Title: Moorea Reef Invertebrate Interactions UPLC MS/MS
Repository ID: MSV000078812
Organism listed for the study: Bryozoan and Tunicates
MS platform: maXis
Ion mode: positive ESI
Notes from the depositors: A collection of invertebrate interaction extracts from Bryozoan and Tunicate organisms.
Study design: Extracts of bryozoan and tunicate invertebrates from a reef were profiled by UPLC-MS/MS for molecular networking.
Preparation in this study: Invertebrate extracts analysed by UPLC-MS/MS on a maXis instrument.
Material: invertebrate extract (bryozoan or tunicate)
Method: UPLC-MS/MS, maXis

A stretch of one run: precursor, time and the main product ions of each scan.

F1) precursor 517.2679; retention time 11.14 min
strong (>30%): 517.260
medium (5-30%): 243.942 151.108 107.964 211.022 226.952 514.226 311.181 491.269 120.000

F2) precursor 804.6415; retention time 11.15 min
strong (>30%): 184.072 226.955 104.104 158.976
medium (5-30%): 214.131 125.055 125.121 164.010 293.162 742.501

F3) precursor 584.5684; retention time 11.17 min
strong (>30%): 311.295 283.262 312.300
medium (5-30%): 284.267 584.563 226.953 121.101 554.375 373.317 271.095

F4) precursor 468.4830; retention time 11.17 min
strong (>30%): 230.249
medium (5-30%): 202.213 195.120 466.803 174.195 283.262 231.288 212.240 230.103 330.883

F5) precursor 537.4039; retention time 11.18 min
strong (>30%): 537.397 311.294 158.970 298.809 150.081
medium (5-30%): 274.271 357.182 419.323 535.598 147.114

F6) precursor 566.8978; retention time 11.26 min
strong (>30%): 226.950 158.962
medium (5-30%): 284.291 312.326 227.954 90.976 434.889 158.124
weak (<5%): 311.290 487.256

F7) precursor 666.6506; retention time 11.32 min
strong (>30%): 226.951 158.965 430.911
medium (5-30%): 663.604 148.130 313.309 278.278 84.902 382.365 311.287

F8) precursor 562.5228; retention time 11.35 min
strong (>30%): 226.949 158.962
medium (5-30%): 515.306 532.239 489.395 213.089 357.134 523.729 235.088 283.278

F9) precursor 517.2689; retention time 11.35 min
strong (>30%): 515.394 226.942 481.302 109.101 241.749 415.229 451.128 174.943 178.991 467.341

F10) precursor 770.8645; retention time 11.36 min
strong (>30%): 226.950 362.923 430.913
medium (5-30%): 294.935 158.965 112.038 701.513 363.921 163.148 175.114

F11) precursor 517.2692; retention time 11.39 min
strong (>30%): 398.891 399.269 277.080 391.253 248.084 158.961 501.336 111.082 515.226 515.435

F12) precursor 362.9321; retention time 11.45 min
strong (>30%): 158.964 90.976
medium (5-30%): 203.125 233.114 121.964 226.950 137.060 219.154 268.291 215.086

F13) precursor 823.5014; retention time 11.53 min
strong (>30%): 226.951 158.964 619.540
medium (5-30%): 184.071 820.587 819.603 272.859 820.508 571.445 667.499

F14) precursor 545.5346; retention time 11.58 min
strong (>30%): 545.527
medium (5-30%): 111.121 158.963 267.204 510.327 259.024 543.512 363.175 123.045 485.327

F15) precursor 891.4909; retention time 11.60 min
strong (>30%): 226.951
medium (5-30%): 158.962 624.853 447.904 820.522 155.105 755.620 159.965 465.355 589.376

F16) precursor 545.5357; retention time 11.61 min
strong (>30%): 259.027 190.985 135.001 543.500 137.053 543.398 289.137 345.065 511.415 279.127

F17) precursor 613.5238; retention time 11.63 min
strong (>30%): 545.525 226.951 546.519 613.516 344.319 583.312 453.287 312.327 611.499 542.528

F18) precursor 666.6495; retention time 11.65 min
strong (>30%): 430.914 226.950 283.259 312.290 158.962 664.607 304.094 162.031 189.166 588.254

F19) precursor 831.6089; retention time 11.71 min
strong (>30%): 226.950 354.894 430.913 566.892 420.890 763.648 284.922 194.092 563.481 245.927

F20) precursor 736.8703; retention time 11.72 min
strong (>30%): 430.911 226.950 733.523 465.213 672.563
medium (5-30%): 734.532 698.966 379.276 352.299 499.294

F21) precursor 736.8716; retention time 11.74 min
strong (>30%): 226.951 362.927 430.917 498.897 634.882 158.964
medium (5-30%): 343.057 665.520 702.855 733.522

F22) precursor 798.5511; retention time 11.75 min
strong (>30%): 164.010 798.557 184.070 185.077 226.955 145.998 755.488 512.935 152.151 380.912

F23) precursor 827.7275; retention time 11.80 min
strong (>30%): 226.952 362.927 769.478 420.882 430.905 409.785 352.892 284.311 824.627 753.937

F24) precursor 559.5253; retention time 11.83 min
strong (>30%): 226.952 559.518 216.923 256.272 123.041 525.325 195.777 379.919 453.544 200.954

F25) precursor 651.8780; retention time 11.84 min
strong (>30%): 226.949 242.928 263.123 175.960 193.209 424.862 333.266 603.362 214.133 603.626

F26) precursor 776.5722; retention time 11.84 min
strong (>30%): 226.952 385.278 773.635 386.281 362.922 773.614 307.301 498.910 560.848 423.367

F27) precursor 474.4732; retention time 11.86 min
strong (>30%): 406.329 135.020 309.046 387.233 106.923 227.947 409.160 459.319 226.954 268.956

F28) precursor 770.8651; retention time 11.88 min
strong (>30%): 226.951 362.926 430.913
medium (5-30%): 294.939 363.927 184.075 158.965 431.918 227.953 566.892

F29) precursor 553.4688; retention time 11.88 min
strong (>30%): 551.348 225.151 226.954 213.168 229.234 311.298 511.221 211.094 489.876 158.966

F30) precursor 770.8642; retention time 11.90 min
strong (>30%): 226.950 362.924 430.915
medium (5-30%): 294.939 227.952 498.897 184.067 158.019 566.890 363.930

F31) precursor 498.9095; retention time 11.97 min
strong (>30%): 158.964 226.951
medium (5-30%): 159.965 90.975 441.245 232.923 144.931 497.319 496.335 431.262

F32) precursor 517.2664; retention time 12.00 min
strong (>30%): 517.261 226.955 158.966 121.096 325.107 515.313 175.961 128.952 492.932 179.977

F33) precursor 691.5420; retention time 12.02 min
strong (>30%): 226.952
medium (5-30%): 362.922 538.591 325.272 52.893 402.969 559.728 155.010 472.421 341.221

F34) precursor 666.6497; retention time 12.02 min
strong (>30%): 226.949
medium (5-30%): 664.608 362.921 158.958 177.115 646.859 218.928 292.835 90.972 662.784

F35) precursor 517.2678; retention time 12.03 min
strong (>30%): 361.270 371.373 353.300 299.923 140.905 226.950 343.234 515.446 377.195 231.026

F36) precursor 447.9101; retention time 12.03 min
strong (>30%): 188.982 178.987 158.963 98.051 193.096 335.226 174.939 226.942 415.190 207.151

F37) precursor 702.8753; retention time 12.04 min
strong (>30%): 226.952 362.926
medium (5-30%): 294.937 430.919 634.546 566.881 227.953 363.930 548.539 168.026

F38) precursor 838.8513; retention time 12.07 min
strong (>30%): 430.915 226.950
medium (5-30%): 294.940 362.926 566.886 498.900 499.906 158.962 295.941 227.951

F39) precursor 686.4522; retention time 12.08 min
strong (>30%): 226.950 684.635 197.127 328.015 193.790 351.239 419.293 528.471 149.190 378.304

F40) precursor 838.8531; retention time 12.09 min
strong (>30%): 430.913 226.952 362.929 498.897
medium (5-30%): 158.962 566.887 431.908 294.941 634.920 297.093

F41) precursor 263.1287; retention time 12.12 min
strong (>30%): 180.982 123.069 151.035 219.222
medium (5-30%): 74.069 199.008 229.849 252.885 207.876

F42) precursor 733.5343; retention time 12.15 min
strong (>30%): 226.951 362.923 676.455 677.470 578.485 158.964
medium (5-30%): 307.298 368.313 465.206 98.093

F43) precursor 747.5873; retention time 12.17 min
strong (>30%): 745.550 138.063 713.981 744.622 658.150 270.977 182.089 238.109 695.149 226.954

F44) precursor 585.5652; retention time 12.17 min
strong (>30%): 585.559 226.953 518.494 311.290 107.966 315.162
medium (5-30%): 177.126 198.975 106.948 228.955

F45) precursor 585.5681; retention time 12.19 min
strong (>30%): 226.950 583.395 158.966 244.090
medium (5-30%): 242.925 227.968 312.321 265.957 518.487 54.071

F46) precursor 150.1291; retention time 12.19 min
strong (>30%): 133.076 135.103 119.091 120.083 134.171 136.103 119.065 122.142 132.065 134.098

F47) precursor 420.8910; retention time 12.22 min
strong (>30%): 226.947 419.273 307.256 193.093 237.152 226.756 218.921 183.067 141.087 158.965

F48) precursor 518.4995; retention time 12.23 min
strong (>30%): 518.492
medium (5-30%): 226.951 264.267 487.222 377.342 489.264 504.512 417.898 516.280 135.005

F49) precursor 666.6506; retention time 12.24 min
strong (>30%): 226.951 663.626 362.923 158.965 294.940
medium (5-30%): 663.422 299.934 216.928 328.206 91.076

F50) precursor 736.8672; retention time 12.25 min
strong (>30%): 226.950 362.923 498.900 733.642 733.531 158.965
medium (5-30%): 430.917 668.603 666.470 593.432

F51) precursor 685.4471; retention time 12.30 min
strong (>30%): 226.948 683.620 482.193 618.608 251.248 325.283
medium (5-30%): 683.532 528.512 185.101 164.007

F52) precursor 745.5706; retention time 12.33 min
strong (>30%): 226.953 184.076 362.928 365.303 745.560 90.976 368.332 99.969 607.185 633.429

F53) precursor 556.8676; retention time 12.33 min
strong (>30%): 554.364 226.948 158.963 306.138 285.291 284.995 286.911 446.083 216.975 141.092

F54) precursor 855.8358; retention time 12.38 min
strong (>30%): 446.878 852.809 226.958 362.922 853.734 379.102 447.895 218.919 810.580 379.915

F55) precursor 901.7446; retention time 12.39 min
strong (>30%): 430.913 362.925 226.951 566.890 498.895
medium (5-30%): 158.963 831.650 499.921 158.986 721.349

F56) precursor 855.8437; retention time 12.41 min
strong (>30%): 226.950 362.918 430.910 591.506 216.921 712.766 233.907 242.923 294.935 158.963

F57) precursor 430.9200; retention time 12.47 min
strong (>30%): 158.964 311.292 226.955
medium (5-30%): 226.985 227.018 151.072 305.228 90.978 387.322 89.019

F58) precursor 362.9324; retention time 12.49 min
strong (>30%): 158.966 160.965
medium (5-30%): 205.115 221.042 307.117 223.129 226.951 361.222 90.976 291.163

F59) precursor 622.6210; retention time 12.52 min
strong (>30%): 338.338
medium (5-30%): 226.949 339.347 620.406 311.293 216.923 312.289 340.351 247.029 531.364

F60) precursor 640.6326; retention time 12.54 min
strong (>30%): 312.319 242.927 226.952 116.080 507.308 493.445 535.320 305.178 639.113 474.174

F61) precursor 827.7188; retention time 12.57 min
strong (>30%): 827.711 420.890 226.950 422.875 352.899 759.578 362.918 760.579 430.913 344.895

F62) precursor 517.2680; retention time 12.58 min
strong (>30%): 158.962 174.936 382.024 242.931 153.051 90.976 488.210 313.141 468.505 308.216

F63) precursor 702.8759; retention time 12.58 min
strong (>30%): 226.950 362.924
medium (5-30%): 158.962 430.910 227.954 294.938 228.958 498.906
weak (<5%): 363.931 699.643

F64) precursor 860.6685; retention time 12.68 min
strong (>30%): 226.951 158.961 638.849 860.661 449.903 564.905 279.154 727.507 228.955 296.154

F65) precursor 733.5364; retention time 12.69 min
strong (>30%): 226.951 430.914 498.900 362.922 579.494 227.960 339.287 226.982 578.485 678.468

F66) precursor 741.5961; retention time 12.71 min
strong (>30%): 226.953 158.963 739.697 363.939 147.111 515.879 362.934 538.183 294.951 696.485

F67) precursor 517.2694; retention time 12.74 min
strong (>30%): 483.304 291.115 459.426 226.949 515.391 416.354 370.347 488.205 174.938 245.077

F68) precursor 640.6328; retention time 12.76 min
strong (>30%): 283.276 172.973 257.073 226.954 311.291 638.620 228.955 459.391 174.946 242.923

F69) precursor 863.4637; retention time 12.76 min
strong (>30%): 226.950
medium (5-30%): 158.963 227.951 362.929 294.937 861.742 461.145 387.320 159.972 860.663

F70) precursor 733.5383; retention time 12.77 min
strong (>30%): 226.950 676.460 362.927 430.915
medium (5-30%): 733.540 294.934 377.133 730.672 213.028 223.176

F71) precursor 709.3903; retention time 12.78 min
strong (>30%): 226.949 557.527 707.473 709.390 556.508 317.205 510.506 378.269 573.481 651.399

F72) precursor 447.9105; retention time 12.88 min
strong (>30%): 188.978 226.957 289.167 319.202 257.077 107.968 280.907 383.119 175.143 178.988

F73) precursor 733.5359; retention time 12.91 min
strong (>30%): 226.949 578.481 676.470 362.927 339.305 158.960 677.471 430.909 733.528 459.145

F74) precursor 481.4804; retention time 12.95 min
strong (>30%): 240.232 242.243 241.238 475.272
medium (5-30%): 144.015 277.177 265.138 271.284 339.674 418.241

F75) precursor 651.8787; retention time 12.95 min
strong (>30%): 226.952 243.942 311.288 158.962 227.957 368.215 242.929 268.964 244.943 358.355

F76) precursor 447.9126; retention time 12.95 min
strong (>30%): 224.156 158.960 178.993 242.042 243.051 375.028 445.301 289.216 385.285 243.941

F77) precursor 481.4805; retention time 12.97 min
strong (>30%): 240.230 242.243 241.230 274.913 243.250 479.765 184.175 342.269
medium (5-30%): 212.234 449.243

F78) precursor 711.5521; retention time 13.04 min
strong (>30%): 556.506 226.949 557.514 362.933 233.226
medium (5-30%): 373.104 709.427 440.292 538.492 145.998

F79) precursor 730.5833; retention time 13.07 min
strong (>30%): 676.467 578.488 226.952 294.943 339.289 366.905
medium (5-30%): 488.866 307.299 501.239 677.465

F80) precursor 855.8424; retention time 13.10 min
strong (>30%): 226.951 362.927 430.912 788.551 787.552 702.916 242.924 439.742 187.025 732.503

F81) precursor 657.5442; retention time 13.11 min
strong (>30%): 226.951 518.492 500.486 519.513 501.493 158.965 519.505 262.256 227.965 362.923

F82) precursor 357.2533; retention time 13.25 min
strong (>30%): 220.934
medium (5-30%): 288.922 177.992 238.946 90.976 85.900 249.035 252.268 154.944 107.081

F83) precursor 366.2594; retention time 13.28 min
strong (>30%): 196.002 214.916 232.933 297.840 312.913 300.099 323.046 303.910 279.902 301.362

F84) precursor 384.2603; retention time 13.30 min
strong (>30%): 232.924 250.937 214.918 136.933 264.271 296.205 209.959 294.902 331.220 316.880

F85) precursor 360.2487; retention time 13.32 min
strong (>30%): 258.218 159.983 177.993 214.012 320.902 143.083 293.864 224.143 95.085 300.243

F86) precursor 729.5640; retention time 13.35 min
strong (>30%): 574.519 575.523 576.523
medium (5-30%): 557.513 572.463 339.290 184.074 324.283 121.105 144.018

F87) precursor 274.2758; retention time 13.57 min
strong (>30%): 234.952
medium (5-30%): 198.930 216.937 214.949 158.924 160.940 252.971 157.952 163.008 200.938

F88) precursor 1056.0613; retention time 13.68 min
strong (>30%): 943.991 135.062 135.046 863.654 885.292 884.594 944.072
medium (5-30%): 945.032 946.023 945.081
